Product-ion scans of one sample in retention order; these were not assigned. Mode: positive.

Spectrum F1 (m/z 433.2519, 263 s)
[105.0675, 44]
[119.0854, 44]
[121.0611, 47]
[181.0525, 59]
[209.0820, 41]
[227.1396, 43]
[235.1351, 73]
[245.1438, 100]
[250.1591, 62]
[253.1423, 39]
[357.2159, 41]
[366.0998, 45]
[397.2178, 60]
[415.2277, 87]

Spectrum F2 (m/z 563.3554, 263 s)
[123.1192, 73]
[132.0982, 73]
[183.1180, 68]
[227.1426, 79]
[262.0982, 64]
[263.1420, 71]
[265.2131, 72]
[266.1430, 100]
[269.0731, 71]
[361.1756, 75]
[367.1084, 65]
[504.8443, 65]
[545.3143, 84]
[561.3311, 86]

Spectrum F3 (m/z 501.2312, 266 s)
[142.0985, 23]
[143.1081, 23]
[176.1036, 20]
[183.1031, 23]
[213.1025, 21]
[219.9590, 25]
[227.1427, 21]
[282.1511, 20]
[384.1757, 22]
[415.2008, 23]
[442.9886, 23]
[465.3255, 22]
[499.1834, 25]
[501.2280, 100]

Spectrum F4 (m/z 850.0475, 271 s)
[167.0685, 31]
[193.0850, 30]
[305.2516, 28]
[376.2450, 31]
[403.2495, 30]
[406.2490, 32]
[419.2491, 28]
[641.2733, 29]
[660.2541, 28]
[691.2055, 31]
[762.3154, 28]
[807.9999, 100]
[809.0075, 30]
[850.0458, 92]

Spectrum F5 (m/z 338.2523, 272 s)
[95.0505, 53]
[101.0596, 34]
[151.1078, 45]
[156.0757, 49]
[189.0921, 46]
[193.1181, 51]
[209.1482, 48]
[210.1239, 69]
[211.1510, 46]
[229.1393, 100]
[276.0800, 38]
[281.1435, 31]
[292.2336, 28]
[303.2300, 34]

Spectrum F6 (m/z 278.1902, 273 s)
[90.9804, 34]
[105.0696, 29]
[117.0700, 37]
[149.1313, 32]
[177.1207, 33]
[191.0815, 30]
[195.1400, 30]
[220.1064, 28]
[222.1964, 33]
[233.1395, 31]
[234.1375, 30]
[245.0790, 28]
[259.1362, 28]
[278.1937, 100]

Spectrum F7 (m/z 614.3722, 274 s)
[92.0472, 44]
[145.0490, 88]
[161.1301, 41]
[163.0600, 100]
[164.0604, 41]
[185.1546, 39]
[220.2125, 68]
[237.2202, 40]
[255.2311, 95]
[256.2736, 39]
[273.2424, 65]
[277.1843, 39]
[556.2825, 43]
[611.3403, 52]

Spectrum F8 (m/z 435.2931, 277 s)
[121.0676, 57]
[127.1126, 56]
[156.1302, 72]
[160.0870, 57]
[172.1190, 66]
[223.1001, 55]
[237.2318, 59]
[299.1107, 65]
[315.1912, 64]
[322.1928, 61]
[347.2062, 62]
[377.0470, 57]
[415.2570, 69]
[433.2331, 100]

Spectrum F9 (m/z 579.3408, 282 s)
[128.0175, 63]
[143.0716, 100]
[167.1095, 61]
[167.1789, 58]
[189.1112, 65]
[218.1230, 72]
[219.1576, 56]
[247.1185, 63]
[293.1483, 57]
[307.1333, 72]
[381.2237, 59]
[397.2479, 58]
[543.1993, 61]
[577.3244, 83]

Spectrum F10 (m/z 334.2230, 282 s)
[105.0349, 46]
[114.0929, 52]
[121.1004, 49]
[149.0590, 41]
[150.0308, 100]
[150.0601, 48]
[167.1455, 57]
[201.1899, 44]
[217.1933, 60]
[256.0890, 43]
[270.9676, 60]
[315.1137, 42]
[317.1900, 72]
[332.2253, 58]

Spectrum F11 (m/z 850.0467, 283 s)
[169.0864, 17]
[212.1053, 17]
[249.1759, 18]
[283.1001, 18]
[298.1456, 17]
[321.1449, 21]
[364.2080, 17]
[675.9703, 17]
[677.2643, 20]
[693.3549, 21]
[751.4101, 18]
[807.9988, 100]
[809.0004, 23]
[848.4879, 18]

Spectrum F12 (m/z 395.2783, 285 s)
[143.1097, 100]
[153.1048, 36]
[183.1422, 43]
[193.1595, 46]
[195.1650, 42]
[201.1590, 36]
[209.1166, 39]
[249.0975, 33]
[285.1878, 37]
[338.6844, 40]
[340.1750, 35]
[359.2326, 31]
[377.3215, 33]
[382.9998, 33]

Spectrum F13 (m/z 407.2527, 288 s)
[139.0520, 18]
[140.0612, 26]
[149.0973, 25]
[200.1339, 18]
[209.1510, 18]
[255.0086, 21]
[291.1912, 25]
[313.0528, 21]
[366.0921, 22]
[370.1618, 22]
[373.2263, 24]
[389.2400, 20]
[405.2594, 32]
[407.2550, 100]

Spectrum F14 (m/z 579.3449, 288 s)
[232.1704, 63]
[240.2513, 45]
[267.1688, 60]
[283.1937, 45]
[296.2675, 45]
[303.2404, 52]
[334.9339, 66]
[335.2578, 44]
[437.9319, 49]
[463.2607, 52]
[521.3196, 60]
[577.3198, 68]
[577.3854, 65]
[579.3481, 100]

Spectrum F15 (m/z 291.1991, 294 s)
[113.0591, 34]
[127.0746, 36]
[149.1289, 41]
[155.1482, 38]
[179.1291, 45]
[190.9693, 34]
[212.9922, 42]
[244.0469, 36]
[260.1356, 44]
[270.0000, 57]
[273.1920, 100]
[274.1925, 49]
[277.1744, 62]
[291.1992, 80]

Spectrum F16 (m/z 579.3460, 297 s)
[127.0881, 43]
[129.0950, 54]
[153.1245, 48]
[161.0672, 46]
[276.1165, 58]
[277.2275, 39]
[309.1785, 49]
[369.8982, 43]
[433.0619, 54]
[437.2478, 45]
[505.2779, 42]
[565.2316, 39]
[577.2043, 41]
[577.3461, 100]

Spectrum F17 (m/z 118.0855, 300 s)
[100.0246, 22]
[118.0861, 100]

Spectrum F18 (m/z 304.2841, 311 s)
[83.0838, 50]
[107.0740, 50]
[113.0570, 56]
[119.0832, 50]
[125.0947, 45]
[133.1490, 55]
[238.2497, 42]
[252.1218, 42]
[257.2644, 51]
[259.1906, 42]
[268.2635, 100]
[286.2655, 54]
[287.2032, 91]
[287.8764, 48]

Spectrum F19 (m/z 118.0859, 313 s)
[101.8707, 1]
[118.0864, 100]

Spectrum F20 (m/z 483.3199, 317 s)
[116.0571, 54]
[135.0553, 65]
[140.0679, 100]
[140.1409, 49]
[173.1014, 46]
[177.0189, 43]
[217.0852, 44]
[277.2145, 53]
[279.1242, 43]
[287.1823, 58]
[297.1671, 52]
[349.2955, 44]
[441.1708, 55]
[469.2837, 60]

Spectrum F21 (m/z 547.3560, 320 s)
[81.0685, 46]
[125.0948, 44]
[183.1035, 39]
[252.9307, 46]
[326.9963, 41]
[392.2247, 46]
[398.2714, 51]
[416.7336, 44]
[486.8340, 41]
[487.1805, 52]
[509.4514, 51]
[538.5077, 39]
[545.3363, 49]
[547.3530, 100]

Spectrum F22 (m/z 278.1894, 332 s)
[99.0415, 45]
[147.1208, 74]
[153.0901, 58]
[157.0583, 54]
[162.1260, 47]
[191.0848, 40]
[192.2269, 44]
[219.2167, 39]
[220.9478, 39]
[231.0875, 61]
[238.9130, 54]
[257.1497, 44]
[261.2068, 100]
[262.2175, 45]

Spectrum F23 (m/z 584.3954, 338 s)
[187.0639, 12]
[227.1277, 12]
[235.2004, 12]
[272.9250, 15]
[284.1891, 100]
[285.1922, 44]
[289.1529, 12]
[301.2139, 21]
[305.2274, 15]
[342.1285, 15]
[367.2153, 13]
[406.6900, 14]
[569.1043, 12]
[569.3082, 12]

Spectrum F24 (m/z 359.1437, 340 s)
[88.0390, 26]
[104.0688, 29]
[105.0309, 35]
[125.0192, 29]
[154.9305, 27]
[163.0741, 100]
[164.0784, 25]
[173.8396, 32]
[190.9502, 24]
[193.1237, 23]
[236.0029, 29]
[277.2143, 25]
[341.1256, 36]
[341.1718, 24]

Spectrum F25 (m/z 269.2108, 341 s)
[101.0617, 61]
[106.9033, 100]
[153.1270, 52]
[158.1889, 68]
[170.1610, 66]
[201.1252, 85]
[217.1905, 69]
[237.1892, 55]
[242.8931, 59]
[250.9396, 97]
[250.9868, 62]
[251.2024, 76]
[253.2152, 51]

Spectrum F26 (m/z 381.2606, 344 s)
[172.9443, 31]
[187.1291, 36]
[205.1911, 32]
[209.1137, 33]
[216.2101, 34]
[225.0473, 36]
[271.1281, 31]
[274.9186, 34]
[314.9410, 34]
[324.2518, 32]
[325.2441, 36]
[357.0507, 37]
[359.2628, 31]
[381.2643, 100]

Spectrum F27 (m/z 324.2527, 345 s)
[85.0266, 83]
[97.0298, 83]
[137.0074, 69]
[161.1328, 91]
[193.1237, 80]
[230.9152, 69]
[241.1242, 72]
[255.9174, 78]
[260.1517, 69]
[276.1363, 78]
[290.1779, 75]
[307.1544, 100]
[310.2315, 78]
[317.6846, 86]

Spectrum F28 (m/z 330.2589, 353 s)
[97.1023, 38]
[103.0398, 38]
[107.0884, 32]
[149.0576, 100]
[163.0715, 47]
[188.1313, 44]
[220.9390, 40]
[237.2475, 39]
[255.1263, 40]
[271.2034, 34]
[277.2213, 32]
[290.0257, 36]
[308.9374, 35]
[311.1524, 42]

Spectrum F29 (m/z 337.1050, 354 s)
[105.0696, 44]
[166.1243, 26]
[181.1542, 30]
[193.0960, 26]
[201.0801, 36]
[247.1967, 25]
[251.1474, 33]
[257.1528, 30]
[291.1167, 26]
[296.9079, 50]
[319.1780, 31]
[320.1341, 35]
[321.3160, 26]
[337.1075, 100]

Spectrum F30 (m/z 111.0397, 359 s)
[74.9747, 25]
[87.0012, 38]
[96.3281, 12]
[98.5139, 100]
[98.6501, 12]
[99.5343, 51]
[108.5165, 47]

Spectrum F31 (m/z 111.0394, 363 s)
[79.0179, 49]
[88.0229, 100]
[96.0104, 66]
[97.0083, 46]
[97.0279, 49]
[97.9957, 27]
[102.0293, 11]
[107.0226, 54]

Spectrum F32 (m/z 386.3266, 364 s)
[85.0285, 44]
[129.0566, 38]
[161.0924, 46]
[163.1452, 40]
[221.2197, 44]
[235.1607, 46]
[293.1792, 44]
[321.2057, 46]
[323.3147, 35]
[327.2586, 40]
[367.1429, 35]
[369.2288, 35]
[371.1993, 59]
[386.3214, 100]

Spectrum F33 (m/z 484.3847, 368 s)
[81.0327, 40]
[89.0584, 42]
[95.0815, 40]
[133.0820, 56]
[140.0688, 56]
[141.0685, 41]
[153.0950, 51]
[217.1436, 46]
[219.1784, 34]
[385.2089, 42]
[391.3194, 39]
[467.3618, 37]
[468.3648, 37]
[484.3841, 100]

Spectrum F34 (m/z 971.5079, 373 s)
[97.0263, 42]
[127.0434, 50]
[140.0703, 50]
[178.1117, 42]
[197.1874, 39]
[275.2057, 38]
[301.0845, 37]
[319.1746, 63]
[341.2247, 38]
[377.1867, 42]
[453.1805, 40]
[459.2583, 75]
[473.2730, 100]
[504.3402, 41]

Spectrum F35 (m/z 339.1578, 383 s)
[117.0528, 17]
[123.1149, 14]
[142.9393, 20]
[145.0832, 14]
[173.1012, 19]
[185.9887, 26]
[204.1871, 21]
[296.8701, 13]
[304.9425, 16]
[313.1267, 14]
[318.9081, 19]
[323.2395, 16]
[334.1341, 19]
[339.1589, 100]

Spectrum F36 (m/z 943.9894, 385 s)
[153.0949, 55]
[177.0968, 38]
[379.2237, 41]
[388.2032, 36]
[393.2565, 38]
[471.9742, 37]
[502.2393, 38]
[525.1941, 42]
[531.2737, 59]
[567.3696, 37]
[688.7407, 38]
[740.6758, 47]
[875.3924, 36]
[943.9946, 100]

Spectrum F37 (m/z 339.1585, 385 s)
[124.1139, 56]
[139.1025, 5]
[142.9389, 100]
[153.0851, 38]
[166.1345, 43]
[203.1290, 34]
[244.0314, 37]
[250.2314, 34]
[281.2468, 28]
[321.1770, 29]
[322.2859, 30]
[337.0960, 48]
[337.2100, 50]
[339.1546, 66]

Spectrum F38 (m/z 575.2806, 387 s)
[103.0599, 15]
[110.1025, 18]
[118.0853, 16]
[177.1048, 15]
[178.0797, 16]
[209.0792, 15]
[291.0827, 17]
[350.9504, 15]
[411.3091, 15]
[508.3074, 15]
[528.3815, 16]
[532.2012, 16]
[573.4165, 15]
[575.2807, 100]

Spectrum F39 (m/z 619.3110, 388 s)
[132.0662, 4]
[212.9748, 4]
[239.0849, 4]
[260.2189, 4]
[272.1569, 4]
[281.1135, 4]
[331.9646, 4]
[345.1242, 5]
[379.1695, 4]
[460.2321, 6]
[499.3669, 13]
[617.4231, 4]
[617.4608, 4]
[619.3092, 100]

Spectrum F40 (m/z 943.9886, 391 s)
[259.0530, 34]
[305.3072, 33]
[403.2095, 31]
[445.2591, 33]
[459.2774, 32]
[470.3432, 39]
[479.1270, 37]
[493.1656, 32]
[517.1389, 31]
[576.8793, 39]
[593.0577, 38]
[748.2966, 33]
[757.8705, 33]
[943.9864, 100]

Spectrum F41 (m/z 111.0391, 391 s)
[88.0221, 35]
[90.5286, 100]
[99.5148, 66]
[100.3554, 5]
[100.5088, 44]
[106.0131, 48]
[108.5954, 14]

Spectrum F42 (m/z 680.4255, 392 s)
[87.0419, 32]
[89.0584, 24]
[133.0825, 44]
[268.9622, 25]
[321.1627, 24]
[343.1917, 24]
[369.1222, 26]
[403.2533, 27]
[437.3455, 24]
[541.3015, 26]
[583.4489, 57]
[600.4659, 100]
[601.4744, 65]
[678.3453, 45]

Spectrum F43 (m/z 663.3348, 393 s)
[165.0677, 17]
[221.1369, 16]
[296.9934, 15]
[325.2261, 15]
[331.1538, 15]
[336.9999, 16]
[353.2220, 19]
[377.2414, 20]
[422.8672, 16]
[543.3878, 23]
[544.3851, 33]
[609.4305, 17]
[648.2086, 23]
[663.3360, 100]

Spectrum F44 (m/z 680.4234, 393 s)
[133.0883, 72]
[134.0981, 60]
[138.1078, 47]
[167.1045, 57]
[189.0976, 45]
[230.0309, 56]
[247.1967, 47]
[267.1786, 55]
[281.2202, 47]
[283.9503, 47]
[418.2076, 63]
[423.1615, 45]
[510.7934, 50]
[600.4647, 100]

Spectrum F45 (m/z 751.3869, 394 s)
[133.0871, 20]
[158.9623, 19]
[204.9150, 20]
[244.1525, 21]
[321.1699, 19]
[321.2305, 19]
[375.2122, 20]
[388.0465, 21]
[423.1738, 21]
[631.4453, 19]
[632.4388, 19]
[649.4491, 21]
[671.5187, 23]
[751.3870, 100]

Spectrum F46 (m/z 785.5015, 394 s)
[123.1193, 16]
[133.0848, 17]
[201.1293, 17]
[245.0697, 16]
[267.1721, 17]
[281.9674, 22]
[444.2571, 16]
[475.2795, 18]
[549.3978, 20]
[630.2859, 18]
[688.5140, 100]
[689.5124, 20]
[690.5475, 19]
[725.4602, 19]

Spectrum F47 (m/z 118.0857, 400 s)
[96.5702, 17]
[118.0853, 100]

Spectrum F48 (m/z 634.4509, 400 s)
[131.0675, 58]
[133.0862, 100]
[146.0978, 57]
[267.2306, 51]
[291.2320, 52]
[294.9449, 57]
[306.2074, 55]
[307.2415, 57]
[317.1852, 60]
[319.2324, 57]
[321.2447, 83]
[337.2404, 57]
[589.1671, 70]
[634.4419, 97]

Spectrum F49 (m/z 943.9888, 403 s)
[159.1226, 16]
[231.0811, 21]
[338.2598, 20]
[396.7288, 23]
[525.2117, 15]
[577.1986, 16]
[624.7230, 16]
[639.4061, 17]
[652.3190, 16]
[681.1701, 15]
[715.9814, 16]
[750.0314, 17]
[933.0205, 20]
[943.9896, 100]

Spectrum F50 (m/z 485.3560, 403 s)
[89.0643, 38]
[97.1022, 37]
[102.0652, 37]
[127.1529, 35]
[133.0836, 49]
[134.0910, 37]
[149.0608, 41]
[232.1430, 37]
[283.1734, 39]
[292.2265, 35]
[383.7271, 37]
[384.2375, 56]
[475.2703, 35]
[476.8398, 100]

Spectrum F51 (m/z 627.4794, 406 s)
[89.0603, 25]
[133.0916, 25]
[177.1116, 32]
[211.1828, 27]
[289.1459, 29]
[301.1428, 23]
[325.2367, 100]
[325.2729, 26]
[326.2362, 42]
[410.9623, 30]
[429.4041, 23]
[574.3467, 23]
[587.3444, 24]
[611.3949, 23]

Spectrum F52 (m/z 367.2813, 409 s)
[101.0597, 100]
[116.9840, 49]
[177.1075, 34]
[249.2513, 48]
[287.0069, 54]
[317.0931, 62]
[319.2348, 39]
[327.0859, 58]
[333.1102, 48]
[347.2066, 46]
[348.2742, 30]
[365.1420, 47]
[365.1838, 31]
[367.2825, 95]

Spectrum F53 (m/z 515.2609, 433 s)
[161.0595, 6]
[275.7794, 6]
[285.1791, 9]
[285.2783, 6]
[303.1795, 17]
[305.2184, 10]
[352.2698, 6]
[399.1361, 6]
[435.9871, 6]
[436.3067, 6]
[512.3444, 6]
[513.1906, 6]
[513.3508, 25]
[515.2603, 100]

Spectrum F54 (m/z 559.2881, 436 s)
[113.1310, 51]
[178.1700, 57]
[210.8999, 62]
[215.1359, 62]
[237.2199, 48]
[255.1644, 50]
[298.2351, 44]
[323.2754, 53]
[394.3691, 56]
[458.7836, 53]
[541.5009, 65]
[557.3478, 68]
[557.3840, 52]
[559.2908, 100]

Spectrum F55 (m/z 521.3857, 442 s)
[89.0584, 100]
[133.9830, 48]
[175.0946, 43]
[199.1201, 56]
[298.1765, 51]
[381.3153, 49]
[381.3417, 41]
[406.2457, 42]
[459.2859, 54]
[496.7568, 44]
[512.9161, 45]
[513.3716, 48]
[515.3908, 49]
[521.3790, 42]

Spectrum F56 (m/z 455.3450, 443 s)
[89.0595, 98]
[117.0907, 67]
[133.0825, 100]
[177.1144, 49]
[221.1379, 73]
[239.2355, 46]
[252.1722, 53]
[262.7938, 47]
[276.1559, 45]
[327.7571, 57]
[351.1968, 94]
[446.8235, 83]
[447.8329, 53]
[449.3077, 45]

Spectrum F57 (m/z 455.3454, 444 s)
[89.0584, 67]
[102.0653, 47]
[133.0862, 51]
[166.1011, 51]
[177.1116, 55]
[221.1413, 55]
[243.1533, 44]
[329.2752, 45]
[330.8680, 48]
[340.2070, 44]
[341.2169, 49]
[446.8250, 100]
[447.3232, 67]
[449.3203, 44]

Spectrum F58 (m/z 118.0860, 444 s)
[81.3425, 28]
[100.0251, 18]
[118.0894, 100]

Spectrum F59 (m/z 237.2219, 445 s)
[97.0650, 18]
[97.1023, 25]
[109.1037, 23]
[110.1045, 29]
[111.0787, 18]
[115.1144, 30]
[121.1070, 18]
[126.1329, 25]
[131.9726, 19]
[135.1152, 21]
[163.1476, 23]
[205.0089, 21]
[219.2069, 18]
[237.2239, 100]

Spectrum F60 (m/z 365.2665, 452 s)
[101.0616, 15]
[151.1048, 15]
[152.0979, 14]
[203.0694, 17]
[204.0706, 15]
[233.0739, 16]
[250.0930, 18]
[253.0853, 15]
[255.2276, 14]
[275.1295, 15]
[299.1968, 31]
[303.2334, 14]
[348.2777, 22]
[365.2643, 100]

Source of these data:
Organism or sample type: Homo sapiens
Acquired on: maXis
Sample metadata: clinical group: healthy; method: C18 positive ESI, maXis Q-TOF; treatment: personal products resumed; time: week 9; material: skin swab, Face
Data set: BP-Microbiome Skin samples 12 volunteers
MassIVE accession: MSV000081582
